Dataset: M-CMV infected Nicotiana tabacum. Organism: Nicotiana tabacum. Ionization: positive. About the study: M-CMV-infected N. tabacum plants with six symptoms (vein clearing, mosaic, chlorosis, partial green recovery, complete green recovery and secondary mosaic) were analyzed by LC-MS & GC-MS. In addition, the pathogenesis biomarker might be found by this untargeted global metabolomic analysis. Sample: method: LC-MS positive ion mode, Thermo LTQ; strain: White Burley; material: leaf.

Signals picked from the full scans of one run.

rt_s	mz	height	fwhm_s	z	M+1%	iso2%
333	716.8	1.4e4	3	-	-	-
333	414.5	1.3e4	4	-	-	-
333	419.5	1.1e4	4	-	-	-
333	567.5	1.0e4	3	-	-	-
333	599.7	1.9e4	4	-	-	-
333	565.7	1.5e4	5	-	-	-
334	904.9	2.1e4	6	-	-	-
334	570.8	1.6e4	1	-	-	-
334	352.5	3.2e4	2	-	-	-
334	642.2	2.7e4	2	-	-	-
334	785.7	1.7e4	4	-	-	-
334	626.1	1.3e4	5	-	-	-
334	920.8	1.2e4	8	-	-	-
334	374.4	1.1e4	5	-	-	-
334	812.0	1.0e4	5	-	-	-
334	905.9	2.5e4	7	-	-	-
334	677.7	2.3e4	1	-	-	-
334	972.9	1.6e4	3	1	52	-
334	704.7	1.5e4	3	-	-	-
334	627.6	1.4e4	3	-	-	-
334	850.7	1.2e4	7	-	-	-
334	636.3	1.1e4	3	-	-	-
334	604.5	1.0e4	2	-	-	-
335	319.6	4.3e4	2	-	-	-
335	716.6	2.7e4	4	-	-	-
335	642.7	2.3e4	4	-	-	-
335	901.7	2.0e4	5	1	71	-
335	836.7	1.9e4	3	-	-	-
335	882.5	1.4e4	2	-	-	-
335	925.8	1.4e4	5	1	66	-
335	507.6	1.2e4	7	-	-	-
335	963.9	4.3e4	9	-	-	-
335	303.4	3.6e4	3	-	-	-
335	393.3	1.8e4	3	-	-	-
335	685.7	1.8e4	3	-	-	-
335	623.7	1.6e4	2	-	-	-
335	947.8	1.4e4	4	-	-	-
335	955.8	1.2e4	9	-	-	-
335	817.7	1.1e4	17	-	-	-
336	759.2	4.4e4	4	-	-	-
336	299.3	2.4e4	3	-	-	-
336	719.7	2.0e4	3	-	-	-
336	738.8	1.6e4	3	-	-	-
336	802.8	1.6e4	7	-	-	-
336	895.9	1.6e4	5	-	-	-
336	431.4	1.2e4	3	-	-	-
336	907.0	5.1e4	6	-	-	-
336	493.9	2.2e4	2	-	-	-
336	843.7	1.8e4	3	1	52	-
336	495.0	1.4e4	2	-	-	-
337	717.8	6.0e4	2	1	43	-
337	337.4	3.7e4	2	-	-	-
337	834.5	2.7e4	5	1	74	-
337	977.8	1.8e4	4	-	-	-
337	923.7	1.6e4	6	-	-	-
337	870.9	1.5e4	2	-	-	-
337	892.8	1.5e4	5	-	-	-
337	932.9	1.4e4	5	-	-	-
337	556.5	1.4e4	3	-	-	-
337	644.4	1.2e4	3	-	-	-
337	582.6	1.1e4	4	-	-	-
337	821.0	5.4e4	4	1	41	23
337	628.0	3.9e4	3	1	38	-
337	763.7	2.9e4	3	1	43	-
337	331.6	2.8e4	4	-	-	-
337	862.8	2.7e4	4	-	-	-
337	313.4	2.4e4	2	-	-	-
337	881.6	2.3e4	3	-	-	-
337	315.3	2.1e4	2	-	-	-
337	919.7	1.9e4	4	-	-	-
337	985.4	1.9e4	4	1	57	-
337	762.2	1.8e4	3	-	-	-
337	904.1	1.7e4	7	-	-	-
337	892.0	1.5e4	4	-	-	-
337	852.7	1.4e4	4	1	50	-
337	425.6	1.4e4	2	-	-	-
337	327.4	1.4e4	4	-	-	-
337	321.6	1.4e4	3	-	-	-
337	314.4	1.3e4	4	-	-	-
337	878.7	1.3e4	4	-	-	-
337	256.4	1.3e4	3	-	-	-
337	789.8	1.2e4	4	-	-	-
337	715.8	1.2e4	8	-	-	-
337	728.6	1.2e4	4	-	-	-
337	790.7	1.2e4	4	-	-	-
337	930.7	1.1e4	5	-	-	-
337	896.9	1.1e4	8	-	-	-
337	860.1	1.1e4	3	-	-	-
337	936.8	1.1e4	12	-	-	-
337	851.5	1.1e4	10	-	-	-
337	824.9	1.0e4	7	-	-	-
337	865.7	5.0e4	4	1	61	-
337	798.6	3.7e4	9	-	-	-
337	808.7	3.3e4	3	1	50	-
337	867.7	3.2e4	3	-	-	-
337	291.2	3.1e4	2	-	-	-
337	863.8	2.9e4	2	-	-	-
337	308.1	2.9e4	2	-	-	-
337	864.9	2.9e4	4	-	-	-
337	861.7	2.8e4	4	-	-	-
337	831.8	2.6e4	2	1	48	-
337	834.0	2.1e4	4	-	-	-
337	879.9	1.9e4	5	-	-	-
337	893.7	1.7e4	5	-	-	-
337	429.5	1.5e4	3	-	-	-
337	287.3	1.5e4	5	-	-	-
337	858.8	1.5e4	4	-	-	-
337	104.0	1.5e4	4	-	-	-
337	707.0	1.4e4	5	-	-	-
337	913.0	1.3e4	3	-	-	-
337	653.6	1.2e4	8	-	-	-
337	846.8	1.1e4	6	-	-	-
337	849.8	1.1e4	7	-	-	-
337	975.5	1.1e4	4	-	-	-
337	876.8	1.0e4	5	-	-	-
337	937.8	1.0e4	9	-	-	-
338	377.5	5.0e4	2	1	37	-
338	336.3	4.0e4	2	-	-	-
338	380.4	3.7e4	2	1	30	-
338	292.3	3.4e4	2	-	-	-
338	829.8	3.1e4	2	1	70	-
338	346.3	2.8e4	5	-	-	-
338	454.4	2.7e4	2	-	-	-
338	476.5	2.5e4	1	-	-	-
338	297.3	1.8e4	2	-	-	-
338	730.7	1.6e4	7	-	-	-
338	385.6	1.6e4	2	-	-	-
338	876.2	1.4e4	6	-	-	-
338	345.5	1.3e4	6	-	-	-
338	341.5	1.3e4	2	-	-	-
338	430.7	1.3e4	3	-	-	-
338	915.9	1.2e4	4	-	-	-
338	901.9	1.1e4	13	-	-	-
338	991.8	3.2e4	4	1	75	-
338	798.2	2.7e4	5	-	-	-
338	683.4	1.0e4	3	-	-	-
338	359.5	1.0e4	9	-	-	-
339	775.8	1.3e4	6	1	64	-
339	727.2	1.1e4	3	-	-	-
339	270.4	4.7e4	2	-	-	-
339	443.6	3.4e4	4	-	-	-
339	989.8	1.5e4	6	-	-	-
339	394.4	1.3e4	4	-	-	-
339	399.5	1.1e4	9	-	-	-
340	743.7	4.4e4	3	1	39	-
340	427.4	3.4e4	3	-	-	-
340	334.2	2.2e4	3	-	-	-
340	122.2	1.5e4	10	-	-	-
340	216.2	1.0e4	6	-	-	-
341	933.9	2.2e4	3	-	-	-
341	339.5	2.2e4	2	-	-	-
341	449.6	2.1e4	4	1	46	-
341	622.6	1.3e4	6	-	-	-
341	896.7	1.2e4	18	-	-	-
341	538.2	6.1e4	2	1	49	16
341	906.2	2.3e4	2	-	-	-
341	807.9	1.7e4	5	-	-	-
341	335.4	1.5e4	5	-	-	-
341	925.7	1.4e4	4	-	-	-
341	748.0	1.3e4	5	-	-	-
341	583.7	1.2e4	4	-	-	-
341	241.3	1.2e4	2	-	-	-
341	541.4	1.2e4	2	-	-	-
341	838.0	1.1e4	3	-	-	-
341	920.0	1.0e4	2	-	-	-
341	413.5	2.4e4	2	-	-	-
341	793.5	2.2e4	3	-	-	-
341	794.4	2.0e4	2	1	71	-
341	323.4	1.7e4	4	-	-	-
341	295.3	1.5e4	3	-	-	-
341	811.8	1.3e4	2	-	-	-
341	923.3	1.2e4	5	-	-	-
341	922.3	1.2e4	4	-	-	-
341	158.3	1.2e4	3	-	-	-
341	859.6	1.1e4	4	-	-	-
341	417.5	1.0e4	13	-	-	-
341	791.2	1.0e4	8	-	-	-
342	350.4	1.9e4	5	-	-	-
342	982.0	1.7e4	6	-	-	-
342	982.9	1.7e4	5	1	72	-
342	857.6	1.3e4	4	-	-	-
342	584.7	1.0e4	4	-	-	-
342	215.2	1.0e4	3	-	-	-
342	610.4	1.0e4	10	-	-	-
342	322.5	2.4e4	3	-	-	-
342	600.7	2.1e4	4	-	-	-
342	381.4	1.9e4	3	-	-	-
342	864.7	1.8e4	7	-	-	-
342	233.2	1.5e4	4	-	-	-
342	376.5	1.4e4	3	-	-	-
342	931.1	1.4e4	4	-	-	-
342	892.9	1.4e4	6	-	-	-
342	676.9	1.3e4	4	1	51	-
342	753.7	1.3e4	3	-	-	-
342	669.7	1.3e4	5	-	-	-
342	754.8	1.2e4	6	-	-	-
342	949.9	1.1e4	6	-	-	-
342	192.2	1.1e4	6	-	-	-
342	239.2	1.1e4	5	-	-	-
342	849.6	1.0e4	3	1	67	-
